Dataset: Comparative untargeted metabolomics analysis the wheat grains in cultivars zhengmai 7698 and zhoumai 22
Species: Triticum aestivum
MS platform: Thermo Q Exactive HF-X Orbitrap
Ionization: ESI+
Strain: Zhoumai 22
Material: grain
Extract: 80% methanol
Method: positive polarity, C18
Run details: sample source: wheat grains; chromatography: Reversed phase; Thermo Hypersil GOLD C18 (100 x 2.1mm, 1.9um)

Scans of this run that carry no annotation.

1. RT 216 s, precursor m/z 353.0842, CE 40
m/z 353.0835|10000,300.9791|7119,173.0217|7007,236.9915|4819,203.0530|2922,247.0489|1798,272.0637|1787,219.0176|1769,145.0271|1685,104.9048|1646,306.3608|1556,56.0086|1514,255.0014|1504,158.9961|1409

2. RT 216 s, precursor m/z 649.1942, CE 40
m/z 649.1945|10000,300.9680|7319,513.5097|2510,83.1075|2463,443.4731|2300,562.7536|2245,284.1753|2202,51.9819|2020

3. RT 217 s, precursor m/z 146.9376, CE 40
m/z 90.9485|10000,52.6168|5718,87.2053|5557

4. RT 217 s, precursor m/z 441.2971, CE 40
m/z 441.2961|10000,300.9705|5142,364.0273|1995,379.2491|1790,223.9758|1708

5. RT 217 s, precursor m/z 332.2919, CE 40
m/z 300.9797|10000,139.0840|7949,288.8504|6953,234.9902|5713,65.0304|4971,60.0220|4502,55.9349|4497

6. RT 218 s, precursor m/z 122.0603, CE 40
m/z 55.9352|10000,95.0493|5776,113.0187|4644,71.9301|3994,60.9387|3984,72.9379|3682,55.9017|2864

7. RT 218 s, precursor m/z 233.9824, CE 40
m/z 188.0216|10000,131.0002|6646,143.9955|3882,186.0063|2546,164.9571|2355,206.0330|2062,155.9954|1934,177.9561|1884,158.0108|1710,204.0166|1659,55.9350|1553,159.9906|1265,105.9798|1214,117.9796|1151,142.0162|1035,72.9377|992,90.9477|988,163.9855|894,103.9643|857,125.9845|848,84.9601|834,119.9953|777,149.0105|754,87.9698|733,191.9722|704,131.9955|689,140.0004|659,146.0110|648

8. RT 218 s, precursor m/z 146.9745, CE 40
m/z 78.1064|10000,90.9481|9229,62.3684|8911,104.5847|8667

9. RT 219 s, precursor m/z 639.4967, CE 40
m/z 639.4998|10000,300.9457|6060,300.9875|4707,255.8788|1842,52.0012|1597

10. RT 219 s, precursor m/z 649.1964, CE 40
m/z 216.0575|10000,649.1951|5625,216.0309|5396,300.9631|3337

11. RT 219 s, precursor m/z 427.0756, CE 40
m/z 136.0619|10000,261.0286|6577,321.0514|5527,300.9760|5439,427.0776|3943,243.0186|3921,98.9754|3601,201.0074|3337,348.0705|3174,77.0337|3113,265.1579|3025

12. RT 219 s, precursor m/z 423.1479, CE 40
m/z 423.1472|10000,219.7739|406,261.0943|197,219.8002|167,280.8145|146

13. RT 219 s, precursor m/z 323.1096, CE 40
m/z 218.8684|10000,308.9006|5264,208.8837|3093,276.8735|3015,323.1076|2131,300.9597|1891,280.8684|1886,258.8640|1815,220.8836|1257,226.8933|1211,309.9004|1105,190.8739|1070,219.8703|1048,225.0135|1002,127.0395|949,146.0085|894,256.8453|884,109.8876|843,105.0016|742

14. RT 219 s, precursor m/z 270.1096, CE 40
m/z 136.0618|10000,137.0647|2496,255.8808|2332,270.1063|2281,183.9130|2006,72.0813|1602,57.9355|1219,55.9350|991,199.8922|862,201.9230|670,59.0739|654,72.9371|605

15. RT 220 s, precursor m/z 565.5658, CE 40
m/z 310.3114|10000,300.9495|9634,282.2792|7861,281.2962|5596,301.0168|3689,498.2238|3438,381.2261|3169,82.0481|2827

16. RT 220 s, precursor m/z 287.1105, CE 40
m/z 287.1101|10000,81.0340|1342,55.9353|842,124.0397|834,261.8918|681,102.9371|649,263.9050|639,153.0184|636,106.9699|634,104.1438|511

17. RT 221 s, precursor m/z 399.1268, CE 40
m/z 399.1253|10000,300.9717|1660,165.8407|841,278.9996|801,255.7678|775,334.8800|775

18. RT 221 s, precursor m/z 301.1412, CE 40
m/z 215.8583|10000,286.0482|2491,258.0532|2423,273.0299|1691,291.0357|1136,161.1257|1051,76.0476|1016

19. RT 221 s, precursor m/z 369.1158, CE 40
m/z 369.1164|10000,300.9491|1898,300.9906|1096

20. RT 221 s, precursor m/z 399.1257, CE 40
m/z 399.1267|10000,300.9526|1694,305.8190|734,118.0490|717,59.8946|656,66.0253|622,76.0602|618

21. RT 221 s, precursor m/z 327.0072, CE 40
m/z 86.0970|10000,300.9493|8726,300.9859|5820,127.1308|5381,237.0130|5244

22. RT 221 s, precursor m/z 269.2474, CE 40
m/z 136.0619|10000,137.0664|7759,137.0456|983,255.8817|496,196.9214|354,69.0705|316,57.0707|302,269.2490|300,81.0705|277,183.9125|268,201.9230|259,113.8699|254,55.9351|252,84.9603|240,96.0814|229,119.1535|225,214.9311|222,159.0152|208,97.0652|188,126.0415|184,171.9425|182,54.0240|171

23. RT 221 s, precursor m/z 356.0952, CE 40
m/z 356.0956|10000,221.3803|2002,300.9687|594,116.3251|487,146.2183|428,50.6182|398

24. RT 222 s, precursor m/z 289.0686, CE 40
m/z 171.1382|10000,174.0390|9062,57.0706|6210,217.8497|5897,217.8754|4135,72.9379|2766,127.0367|1897,55.9349|1690,84.9598|1621,248.8766|1572,89.9398|1481,67.0011|1389,57.0054|1372

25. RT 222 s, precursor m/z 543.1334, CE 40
m/z 213.5431|10000,543.1311|6519,213.5028|3020,300.9596|2939,221.5834|2852,221.6055|2749,213.5796|2208,444.5571|1575,213.4636|1554,213.6164|1394,276.9237|1361,51.7296|1343,293.5370|1337

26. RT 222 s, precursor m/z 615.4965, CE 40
m/z 615.4933|10000,300.9686|3936,387.4074|1328,520.3590|1197

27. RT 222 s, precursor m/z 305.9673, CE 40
m/z 174.0388|10000,214.8446|2367,300.9524|566,234.9897|412,55.9353|393,216.9808|287,98.0603|280,67.0550|249,72.9377|244,176.0660|223,171.1383|223,263.9069|220,215.9710|217,227.9715|198,273.8895|195,69.0707|193,106.9846|185,90.9477|178,87.9226|175,85.0536|174,66.9865|172

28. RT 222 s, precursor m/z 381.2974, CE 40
m/z 381.2985|10000,214.8356|7502,214.7983|2560,300.9608|2516,205.2174|1838,86.0973|1749,214.8745|1707,165.8215|1675,95.0618|1534

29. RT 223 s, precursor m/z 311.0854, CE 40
m/z 216.8115|10000,311.0868|9545,300.9649|3258,181.0656|3244,220.8661|1695,133.9746|1155,245.0148|1148,57.0709|1097

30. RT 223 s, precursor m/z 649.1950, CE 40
m/z 649.1934|10000,300.9675|9497,166.2155|3806,51.9718|2681,79.9355|2512

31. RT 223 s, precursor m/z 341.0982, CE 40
m/z 341.0996|10000,300.9542|5938,297.1071|1853,254.7840|1440,115.9341|1395,167.0501|1356,116.9803|1244,79.0381|1204

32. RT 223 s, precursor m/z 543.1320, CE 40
m/z 216.8164|10000,543.1326|5615,300.9678|2517,468.5699|1396,458.5287|1301,245.1134|1105

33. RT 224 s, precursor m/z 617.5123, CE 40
m/z 617.5118|10000,300.9715|6162,119.1159|2277,81.0702|2253,141.8234|2120,110.0597|2004

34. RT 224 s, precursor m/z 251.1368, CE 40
m/z 136.0618|10000,251.1370|3743,162.0775|1378,192.0490|452,188.0570|391,162.9545|363,208.8839|338,222.9745|336,117.0545|318,206.0686|230,148.0620|216,208.9595|196,72.9378|177,236.8799|168,220.8843|167,234.0628|163,190.8734|145,88.0762|135,217.1534|119,167.0857|116,55.9351|111,237.9089|111,223.0754|110,178.0781|109,99.0441|108,236.9492|104,160.0622|103

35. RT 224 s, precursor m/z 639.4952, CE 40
m/z 215.8783|10000,639.4978|5137,300.9595|3000,234.1924|1065,103.9604|930,50.0563|903,229.0279|902,240.2014|868

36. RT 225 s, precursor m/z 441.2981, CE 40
m/z 441.2955|10000,214.2181|8892,214.1817|2527,214.2588|2323,176.0703|2301,300.9738|1805,300.9341|1763,233.1211|1696,73.9295|1653,178.0025|1620

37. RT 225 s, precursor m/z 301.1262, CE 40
m/z 258.0518|10000,273.0287|4301,109.9523|3854,55.9351|3771,171.0966|3598,116.0186|3282,94.1192|3201

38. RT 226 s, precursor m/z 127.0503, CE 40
m/z 117.0402|10000,65.9465|7774,123.2408|6271,59.8079|5952

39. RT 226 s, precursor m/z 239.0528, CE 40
m/z 136.0759|10000,84.9603|7992,239.0526|7781,224.9280|6804,210.8837|6658,181.9180|6240,71.0861|5090,220.9070|4981,55.9351|4740,95.0858|4381,81.0702|4311,109.1006|3519,57.0706|3435,86.0971|3399,96.8692|3356,133.0652|3136

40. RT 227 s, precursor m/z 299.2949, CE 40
m/z 299.2951|10000,57.0706|2236,152.0692|1744,71.0863|1577,86.0968|1445,55.9352|1365,208.9588|1288,69.0704|1119,228.8046|1087,199.9621|1067,229.8044|1056,59.0497|1020

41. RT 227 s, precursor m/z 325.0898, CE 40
m/z 325.0897|10000,300.9793|1896,298.9218|1035,307.8805|956,64.0378|919

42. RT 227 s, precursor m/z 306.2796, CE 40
m/z 174.0388|10000,306.2791|3530,218.0336|483,55.9351|328,175.0416|303,176.0665|269,300.9805|233,208.8832|231,218.0589|227,69.0704|213,300.9465|196,263.9055|190,72.9379|181,234.9901|180,98.0606|177,206.8889|175,227.9705|164,273.8890|152,55.0549|140,219.0908|134,251.9498|126,176.9330|120,171.1394|120,161.9609|106

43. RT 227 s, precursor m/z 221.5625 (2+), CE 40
m/z 58.0659|10000,175.0870|1928,104.1074|1155,158.0603|1128,216.2789|749,157.0761|663,130.0654|640,148.0756|633,160.0757|570,132.0444|449,203.0828|445,111.0808|398,175.9772|382,74.0609|346,90.9483|290,55.9352|282,193.1591|261,59.0692|260,121.0648|258,146.0604|252,161.9609|246,175.1489|243,118.9424|236,163.9767|233

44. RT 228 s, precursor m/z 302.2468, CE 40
m/z 302.2469|10000,164.1074|1392,220.1704|966,55.9352|806,83.0856|625,55.0550|610,217.2028|540,269.7151|474,165.0197|449,267.2885|446,191.1200|421,261.9027|417,91.1120|403,192.7698|402

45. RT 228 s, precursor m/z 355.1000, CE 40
m/z 300.9724|10000,355.0973|7891,73.0471|3860,212.8504|3660,285.0092|2988,132.1018|2783,91.0579|2512,79.8880|2427,111.9463|2419

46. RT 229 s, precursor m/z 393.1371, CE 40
m/z 393.1372|10000,218.1171|3447,86.0968|1412,105.0940|685,186.9739|652,354.7621|635

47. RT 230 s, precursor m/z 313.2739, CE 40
m/z 313.2733|10000,57.0706|3137,300.9674|2410,181.0498|1937,71.0861|1782,57.0345|1370,85.1018|1182,222.8783|1181,86.0969|1179,55.9352|1081,223.1399|1000,68.8798|952,105.9896|917

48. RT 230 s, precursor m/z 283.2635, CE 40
m/z 152.0567|10000,135.0301|420,153.0408|285,69.0704|202,57.0705|174,268.9247|153,248.2460|126,110.0349|125,83.0859|118,121.0286|116

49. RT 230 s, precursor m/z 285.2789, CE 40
m/z 152.0567|10000,153.0598|7227,242.0577|3574,270.0525|1646,124.0392|1091,226.8944|1017,57.0707|992,208.8838|989,285.2753|939,55.9351|936,270.8395|794,93.0372|740,180.8896|677,259.8727|655,197.0935|644,198.8563|607,280.1402|587,136.0346|544

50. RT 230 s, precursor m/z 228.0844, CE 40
m/z 183.9123|10000,201.9229|5088,55.9352|3594,142.0863|2947,70.0658|1917,219.9336|1504,213.9225|1284,203.9391|1005,196.9201|804,209.9285|747,168.9247|594,169.9331|586,228.0836|562,185.9286|552,181.9337|477,184.9125|371,214.9300|365,186.9355|364,60.0812|355,58.0657|334,165.9022|313,114.0547|278,144.9973|245,124.0756|239,211.9072|205,152.9305|169,167.9174|163,170.0813|156

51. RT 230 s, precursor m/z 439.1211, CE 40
m/z 215.6551|10000,300.9749|2179,62.3876|2104,52.7663|1211,65.2495|1134,59.1379|1093,152.1141|1080
